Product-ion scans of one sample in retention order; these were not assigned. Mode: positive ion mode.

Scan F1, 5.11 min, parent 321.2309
109.037|98 123.054|378 135.056|68 179.122|999 180.126|130 265.165|206 274.202|61 302.200|337 303.205|99 321.230|261

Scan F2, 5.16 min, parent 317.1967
109.036|56 119.060|25 121.074|24 123.055|212 135.054|30 137.072|21 163.096|25 179.122|398 265.163|104 317.197|999

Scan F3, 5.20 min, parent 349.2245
94.036|11 192.119|8 206.170|22 223.077|19 238.102|8 286.239|8 296.223|8 302.236|14 304.249|15 349.224|999

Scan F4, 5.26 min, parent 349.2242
122.057|102 123.065|61 147.068|67 149.083|77 233.184|220 301.251|103 329.247|494 330.251|102 347.259|999 349.224|797

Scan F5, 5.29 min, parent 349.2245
122.057|119 135.066|80 147.068|143 149.084|104 233.185|86 301.251|136 329.247|746 330.251|163 347.258|999 349.225|191

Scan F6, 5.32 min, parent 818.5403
421.246|125 715.474|143 716.477|61 717.487|83 759.464|89 774.549|999 775.552|499 776.558|282 777.562|86 818.540|623

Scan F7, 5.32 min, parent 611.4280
277.202|64 279.217|58 317.197|999 318.200|191 319.212|262

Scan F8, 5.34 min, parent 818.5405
421.245|120 715.474|149 716.479|63 717.484|41 759.466|48 774.549|999 775.552|493 776.555|177 777.557|45 818.540|293

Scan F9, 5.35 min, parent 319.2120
95.056|71 107.058|48 119.058|49 123.054|252 135.055|84 179.122|649 180.125|72 265.166|221 317.199|91 319.212|999

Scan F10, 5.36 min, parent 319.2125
95.056|84 109.037|88 109.072|64 119.059|85 123.054|425 135.056|107 179.122|999 265.164|312 317.195|86 319.211|854

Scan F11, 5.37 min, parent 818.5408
421.246|107 715.474|176 716.478|78 774.550|999 775.553|506 776.555|185 777.557|44 818.540|186

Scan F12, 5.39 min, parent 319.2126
95.056|48 109.036|97 109.075|48 123.054|371 135.055|93 137.071|57 179.122|999 235.152|59 265.165|215 319.213|228

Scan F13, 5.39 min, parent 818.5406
421.246|145 715.475|109 716.478|42 774.549|999 775.553|489 776.555|190 777.559|53 778.580|46 818.540|197

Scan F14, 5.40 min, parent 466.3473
95.057|153 105.042|160 172.110|134 277.205|173 294.229|145 448.337|177 463.295|134 463.345|132 464.344|138 466.348|999

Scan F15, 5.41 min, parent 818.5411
421.246|133 715.475|194 716.478|86 774.549|999 775.553|517 776.555|178 777.556|43 818.541|168

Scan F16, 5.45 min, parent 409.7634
88.082|509 95.056|366 127.007|999 147.093|327 186.085|352 261.206|481 277.203|552 359.285|506 377.295|679 407.287|447

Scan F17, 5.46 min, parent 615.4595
277.200|144 306.230|141 317.198|146 319.214|357 322.227|105 324.242|999 325.244|137 463.349|130 504.363|167 568.435|139

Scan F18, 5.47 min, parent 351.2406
123.065|118 164.108|97 179.132|190 247.201|74 275.197|71 303.266|178 331.263|999 332.266|206 349.274|956 351.240|960

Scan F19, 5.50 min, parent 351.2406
123.065|138 164.109|74 179.133|162 247.201|81 278.185|72 303.266|216 331.263|999 332.266|209 349.274|758 351.241|866

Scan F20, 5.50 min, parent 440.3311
136.051|143 165.032|110 182.061|81 200.108|92 362.296|114 380.308|999 381.311|250 382.321|106 422.320|97 440.331|349

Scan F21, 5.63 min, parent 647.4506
317.197|23 334.232|10 335.209|21 337.225|10 353.220|51 354.224|10 489.315|16 629.440|18 645.434|35 647.450|999

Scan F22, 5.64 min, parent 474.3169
376.275|84 413.295|94 414.294|207 431.308|168 453.292|196 454.297|79 459.353|78 471.303|999 472.307|499 474.318|117

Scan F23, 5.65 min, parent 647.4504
317.200|27 333.202|19 335.210|59 337.225|59 353.220|66 489.314|21 629.443|27 644.426|24 645.434|141 647.450|999

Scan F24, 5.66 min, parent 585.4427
95.020|74 149.073|96 163.090|143 191.087|76 209.098|358 275.186|123 293.198|999 294.201|227 389.297|128 585.448|137

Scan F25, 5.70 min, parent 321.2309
95.056|57 109.038|166 123.054|694 135.055|116 137.071|65 179.122|999 180.125|108 265.165|305 266.167|57 321.230|323

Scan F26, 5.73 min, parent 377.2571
208.104|67 209.113|94 223.130|73 235.130|140 236.136|58 249.149|163 250.155|179 251.160|105 375.294|483 377.257|999

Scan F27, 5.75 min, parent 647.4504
247.115|82 277.202|65 319.224|92 335.209|117 337.234|208 351.205|66 353.220|131 644.423|97 645.434|675 647.449|999

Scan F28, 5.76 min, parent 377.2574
150.092|94 175.103|50 177.115|64 205.151|53 261.216|68 357.279|199 358.272|50 359.262|72 375.291|999 377.257|428

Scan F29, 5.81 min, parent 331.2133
118.038|372 130.040|279 132.056|229 144.057|202 146.072|226 158.074|200 159.082|279 186.107|161 312.220|999 313.223|258

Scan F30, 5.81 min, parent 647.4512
247.114|56 277.202|147 295.215|67 335.208|70 337.225|126 338.258|113 353.221|48 644.423|74 645.433|477 647.450|999

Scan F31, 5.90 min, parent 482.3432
142.062|76 184.077|118 202.088|725 203.091|102 220.100|106 294.229|132 306.193|115 356.233|114 462.352|101 480.363|999

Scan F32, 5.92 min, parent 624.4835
165.105|130 249.206|112 259.190|127 277.202|717 278.205|138 295.213|576 296.217|127 540.003|109 611.428|490 622.028|999

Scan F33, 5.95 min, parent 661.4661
317.201|20 333.229|19 335.212|18 367.237|63 368.241|17 489.313|25 643.450|17 658.453|16 659.449|48 661.466|999

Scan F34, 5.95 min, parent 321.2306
95.056|46 109.037|82 123.054|240 135.056|67 179.122|999 180.125|127 193.137|55 265.164|101 303.219|59 321.230|360

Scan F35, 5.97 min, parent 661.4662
317.199|17 335.211|11 349.225|11 367.237|41 489.314|23 629.442|11 643.424|19 658.459|23 659.450|99 661.466|999

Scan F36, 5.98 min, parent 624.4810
157.063|69 259.191|69 277.202|400 278.206|82 295.214|75 317.197|240 333.193|189 335.208|999 524.391|61 622.029|464

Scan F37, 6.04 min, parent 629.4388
317.197|364 318.201|79 319.214|63 333.193|65 335.209|322 336.211|58 337.225|71 611.428|88 627.423|667 629.439|999

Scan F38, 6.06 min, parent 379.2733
95.057|111 107.058|125 182.170|107 251.221|135 278.235|343 296.245|436 354.327|120 364.312|999 365.315|132 377.305|158

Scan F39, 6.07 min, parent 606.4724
277.202|36 294.230|99 310.226|49 311.234|36 312.241|121 432.377|62 588.462|235 589.465|100 604.454|25 606.473|999

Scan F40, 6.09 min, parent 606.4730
277.203|38 294.230|130 310.225|54 311.232|44 312.242|148 432.377|79 588.461|294 589.465|120 604.455|33 606.472|999

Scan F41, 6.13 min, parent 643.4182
247.078|860 247.114|679 248.085|839 295.214|282 330.234|460 347.172|403 525.316|553 543.325|256 641.404|545 643.419|999

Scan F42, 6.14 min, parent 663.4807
367.236|41 629.440|53 660.454|66 661.465|999 663.481|376

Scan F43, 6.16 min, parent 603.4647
312.240|44 566.418|105 584.430|999 585.433|364 586.438|92 588.461|66

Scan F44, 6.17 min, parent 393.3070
195.096|454 209.114|878 211.129|422 221.115|791 223.130|826 227.125|971 239.127|492 241.142|720 249.148|835 267.159|999

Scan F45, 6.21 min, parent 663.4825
319.215|45 643.454|71 660.454|109 661.465|999 663.480|496

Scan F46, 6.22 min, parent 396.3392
100.083|67 278.233|97 279.236|22 296.245|165 297.248|46 368.342|29 378.328|297 379.332|86 394.323|79 396.339|999

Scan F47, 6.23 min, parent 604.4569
294.230|181 312.241|167 446.357|999 447.360|322 504.365|375 584.431|302 588.461|398 601.453|173 602.445|246 604.457|181

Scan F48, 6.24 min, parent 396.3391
100.083|86 251.222|30 278.234|89 296.246|175 297.250|40 376.310|33 378.327|280 379.331|74 394.323|85 396.339|999

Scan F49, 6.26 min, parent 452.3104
130.041|47 304.252|64 388.288|94 406.303|874 407.308|253 417.342|208 418.343|70 449.372|82 450.372|56 452.311|999

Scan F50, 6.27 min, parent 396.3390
95.056|82 100.084|99 278.234|230 296.244|160 376.313|533 377.315|160 378.328|306 394.267|89 394.324|831 396.339|999

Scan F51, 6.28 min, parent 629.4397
317.197|146 335.209|46 337.225|49 351.204|35 443.307|38 470.355|36 613.444|32 626.434|34 627.424|141 629.440|999

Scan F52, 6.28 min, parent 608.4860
277.202|58 317.197|99 430.362|79 448.373|999 449.376|302 506.379|74 588.461|124 590.477|122 606.472|155 608.488|423

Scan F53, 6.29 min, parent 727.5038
105.042|598 122.070|667 153.017|468 277.202|508 293.198|721 295.214|361 709.494|546 724.514|519 725.511|424 727.505|999

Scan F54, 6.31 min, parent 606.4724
430.362|108 448.373|999 449.376|305 450.380|46 488.369|56 506.380|285 507.384|93 588.463|55 590.476|60 606.472|96

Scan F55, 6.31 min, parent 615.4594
317.197|58 319.213|199 320.216|42 335.208|44 597.448|339 598.451|152 599.455|33 612.431|50 613.442|170 615.459|999

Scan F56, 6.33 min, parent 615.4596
301.201|30 319.213|211 320.216|44 335.208|22 597.448|390 598.451|171 599.454|34 612.432|35 613.444|43 615.459|999

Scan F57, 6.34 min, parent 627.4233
277.202|33 317.196|26 333.192|60 335.209|50 337.224|31 351.204|22 609.412|137 610.416|55 625.408|39 627.424|999

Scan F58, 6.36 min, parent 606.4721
446.357|295 447.361|105 448.373|999 449.376|330 488.369|206 506.381|885 507.384|303 587.475|106 588.466|98 606.475|149

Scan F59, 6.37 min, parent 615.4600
317.197|50 319.213|183 320.216|35 335.209|65 597.449|454 598.451|183 599.455|34 612.431|65 613.444|220 615.460|999

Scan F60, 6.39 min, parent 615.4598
317.197|237 319.212|283 335.208|113 595.433|170 596.435|73 597.448|537 598.451|230 612.432|82 613.443|999 615.459|999

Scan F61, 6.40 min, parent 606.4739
123.054|93 249.205|141 277.202|308 295.214|347 317.198|77 430.362|81 448.372|999 449.376|310 506.382|111 606.472|80

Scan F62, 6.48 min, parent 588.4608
277.201|95 294.230|108 585.461|999 586.464|522 588.461|563

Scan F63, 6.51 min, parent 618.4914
319.211|67 321.229|67 540.004|145 585.462|761 586.465|291 597.440|254 599.464|73 615.452|999 616.457|302 618.489|341

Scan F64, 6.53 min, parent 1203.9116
611.428|192 612.431|75 613.444|999 614.447|367 615.452|91

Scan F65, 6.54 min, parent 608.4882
135.092|143 261.207|282 277.203|428 295.214|360 317.198|263 448.373|206 508.397|277 587.479|267 595.433|999 605.488|189

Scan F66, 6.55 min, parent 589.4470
135.092|181 179.122|439 277.201|999 278.206|218 294.229|303 295.216|247 296.245|200 572.467|211 586.461|586 587.462|169

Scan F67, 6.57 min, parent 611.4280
279.217|9 317.197|38 318.200|6 319.211|6 335.209|72 336.212|10 450.389|10 611.428|999

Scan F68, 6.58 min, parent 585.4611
135.092|74 147.093|79 151.088|66 161.109|86 165.105|79 179.122|165 259.190|59 277.202|558 295.213|248 585.461|999

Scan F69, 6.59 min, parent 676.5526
88.082|783 161.109|73 165.105|89 179.122|221 259.189|82 277.202|999 278.206|154 293.199|71 295.214|741 296.217|129

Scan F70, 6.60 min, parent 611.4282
277.203|6 279.217|6 317.197|95 318.199|20 319.210|6 333.193|7 335.209|35 336.211|5 611.428|999

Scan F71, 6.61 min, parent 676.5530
88.082|974 179.122|210 277.202|999 278.206|187 293.198|131 295.213|624 296.216|124 381.253|188 673.498|343 674.501|147

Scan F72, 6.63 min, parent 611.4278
277.203|8 301.201|9 317.197|139 318.200|22 319.212|60 320.216|14 333.192|10 335.208|21 597.447|8 611.427|999

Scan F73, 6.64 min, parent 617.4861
317.198|99 319.212|65 335.208|79 540.003|61 585.462|492 586.465|221 587.466|47 614.449|111 615.459|935 617.488|999

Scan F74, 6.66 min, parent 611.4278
277.202|33 293.197|48 301.201|85 315.181|40 317.197|452 318.200|99 319.213|427 320.216|92 335.210|70 611.429|999

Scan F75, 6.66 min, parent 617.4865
277.202|48 319.214|55 540.005|45 585.461|493 586.465|207 587.468|45 597.446|46 614.447|140 615.458|625 617.487|999

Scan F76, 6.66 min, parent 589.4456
147.092|103 250.237|144 277.201|367 279.216|138 294.229|219 295.214|150 296.243|219 572.464|128 586.458|999 587.458|358

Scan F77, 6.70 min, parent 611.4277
249.205|60 277.202|91 295.213|138 317.198|565 318.200|114 319.212|157 333.193|103 335.209|84 597.449|182 611.427|999

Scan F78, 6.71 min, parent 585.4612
277.202|9 407.355|8 415.331|5 475.349|7 567.449|40 568.453|22 569.462|13 570.457|6 583.445|14 585.461|999

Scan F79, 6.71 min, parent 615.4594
317.197|47 319.220|79 335.209|90 585.463|104 587.477|343 588.481|106 597.444|53 612.432|109 613.443|999 615.457|426

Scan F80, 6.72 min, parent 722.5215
132.077|241 293.197|268 294.202|161 295.215|149 321.233|139 599.503|179 621.483|205 719.511|677 720.514|427 722.518|999

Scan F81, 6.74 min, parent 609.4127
293.198|47 317.197|999 318.201|215

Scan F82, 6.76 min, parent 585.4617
249.144|5 276.169|11 390.244|6 474.341|7 475.348|6 567.451|57 568.452|25 569.460|8 585.461|999

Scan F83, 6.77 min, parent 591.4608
105.041|144 122.070|107 277.202|157 279.217|75 295.211|76 361.184|146 417.249|102 587.466|89 588.474|999 589.474|217

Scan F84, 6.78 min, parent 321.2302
109.036|67 123.054|236 135.056|44 179.122|999 180.126|120 265.165|119 321.231|229

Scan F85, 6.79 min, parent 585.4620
276.169|16 405.340|39 406.345|12 473.333|7 474.339|8 475.347|10 567.451|77 568.444|50 569.441|17 585.461|999

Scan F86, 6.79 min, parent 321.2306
109.037|65 123.054|268 135.057|51 179.122|999 180.125|108 265.165|128 321.229|247

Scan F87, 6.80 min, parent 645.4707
295.213|40 319.215|38 349.222|69 350.229|37 351.239|52 610.414|129 611.427|87 642.453|69 643.454|240 645.469|999

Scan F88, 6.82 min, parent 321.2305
109.037|99 123.054|487 135.056|55 137.071|40 179.122|999 180.126|94 265.164|371 266.168|46 303.219|47 321.231|363

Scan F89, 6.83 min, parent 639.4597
301.201|171 319.212|999 320.216|200 321.230|222 322.233|62 343.213|371 344.217|81 609.410|52

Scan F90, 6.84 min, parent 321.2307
109.037|134 123.054|611 124.058|48 135.055|86 179.122|999 180.126|108 265.165|368 266.168|50 303.219|44 321.230|382

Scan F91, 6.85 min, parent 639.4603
301.201|198 302.205|41 317.197|53 319.212|999 320.216|199 321.229|105 343.214|162 344.216|45

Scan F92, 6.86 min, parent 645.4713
319.211|11 320.216|10 321.221|16 322.227|9 349.225|21 351.239|11 627.452|7 642.447|11 643.455|49 645.471|999

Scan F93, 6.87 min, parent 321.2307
109.037|111 123.054|539 135.055|69 179.122|999 180.125|101 265.164|259 266.167|40 321.231|299

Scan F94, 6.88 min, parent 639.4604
277.204|75 301.201|188 317.196|760 318.200|125 319.213|999 320.216|193 321.231|327 343.214|465 344.217|121 639.458|170

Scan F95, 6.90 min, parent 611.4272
291.184|123 313.166|226 314.170|54 317.195|104 319.213|80 331.179|165 332.187|32 593.415|85 609.413|109 611.428|999

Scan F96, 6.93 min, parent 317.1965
105.044|52 109.037|137 123.054|636 135.054|97 137.071|107 179.122|999 265.165|422

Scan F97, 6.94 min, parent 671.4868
184.052|46 321.231|115 335.209|68 337.223|29 349.225|29 388.240|29 391.237|28 393.251|20 669.474|34 671.487|999

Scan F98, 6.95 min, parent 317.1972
95.056|53 109.038|66 121.074|45 123.054|315 135.057|54 179.122|999 265.164|148

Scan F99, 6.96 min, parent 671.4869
184.052|21 321.229|28 335.207|50 349.225|66 350.228|21 391.237|37 393.254|36 637.442|33 669.472|44 671.488|999

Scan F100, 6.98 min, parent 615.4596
209.097|68 303.220|36 315.178|13 317.197|29 318.199|13 429.324|19 595.438|16 612.430|25 613.444|296 615.458|999

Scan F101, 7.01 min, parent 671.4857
184.053|70 319.212|42 349.225|999 350.227|201 351.236|48 637.446|231 638.449|108 669.470|283 671.487|773

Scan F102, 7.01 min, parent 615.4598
293.198|49 303.221|79 315.181|77 317.199|125 319.213|55 321.233|63 595.440|65 612.435|82 613.443|999 615.459|440

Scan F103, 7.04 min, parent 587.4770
147.093|5 277.203|13 475.352|5 480.319|6 569.463|51 570.467|16 571.466|6 585.282|5 585.457|14 587.477|999

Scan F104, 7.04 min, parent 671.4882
184.053|143 261.208|73 319.212|98 333.191|128 349.225|497 393.253|239 394.254|98 637.438|83 669.471|911 671.487|999

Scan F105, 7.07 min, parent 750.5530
496.325|7 750.552|999

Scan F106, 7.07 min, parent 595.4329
105.041|128 261.208|31 310.300|74 315.179|41 317.199|82 319.212|246 350.218|35 421.186|26 593.286|27 595.431|999

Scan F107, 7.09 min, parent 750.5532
750.553|999

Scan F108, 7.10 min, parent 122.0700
77.007|531 78.001|46 79.022|257 80.019|81 95.020|275 103.026|796 105.017|338 105.042|999 106.044|92

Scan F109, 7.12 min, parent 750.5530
496.322|6 750.553|999

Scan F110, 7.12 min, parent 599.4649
105.042|110 106.045|15 122.070|81 123.072|11 317.199|9 319.213|122 320.217|30 596.432|33 597.441|27 599.464|999

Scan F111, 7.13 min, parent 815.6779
272.244|206 276.255|999 277.257|205 337.223|304 530.490|460 531.493|196 548.500|458 710.561|270 750.553|718 751.555|234

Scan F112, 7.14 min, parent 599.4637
105.042|343 106.045|29 122.070|274 123.072|28 124.013|15 317.197|18 319.214|147 320.217|41 596.436|31 599.465|999

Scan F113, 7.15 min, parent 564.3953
71.053|87 88.082|999 105.043|144 277.203|91 281.192|84 282.265|416 299.299|139 309.314|82 310.298|315 311.306|108

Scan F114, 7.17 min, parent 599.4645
105.041|312 122.070|223 317.196|89 319.214|288 320.217|52 596.383|25 596.430|52 597.387|24 597.449|41 599.464|999

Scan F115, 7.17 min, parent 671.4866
105.042|15 121.074|15 335.210|17 351.240|46 378.291|17 391.235|15 395.267|22 669.470|23 669.522|22 671.487|999

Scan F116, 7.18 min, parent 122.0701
77.007|516 78.012|53 79.023|414 80.019|103 95.020|356 103.026|490 104.029|77 105.017|347 105.042|999 106.044|99

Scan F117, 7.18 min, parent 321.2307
109.037|96 123.054|782 135.055|126 137.070|61 165.103|77 179.122|999 180.127|100 265.164|324 319.154|73 321.231|484

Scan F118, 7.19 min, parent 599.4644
105.041|68 122.070|54 317.198|22 319.212|156 320.214|21 365.103|9 596.381|14 596.436|22 597.451|39 599.464|999

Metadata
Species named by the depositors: Several mushrooms species
MS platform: impact HD
Study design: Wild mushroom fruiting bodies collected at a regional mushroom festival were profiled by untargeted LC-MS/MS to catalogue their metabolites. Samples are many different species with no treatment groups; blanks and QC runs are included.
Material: mushroom fruiting body tissue
Extract: methanol
Setting: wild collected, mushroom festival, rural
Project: Mount Pisgah Mushrooms 2019 Samples
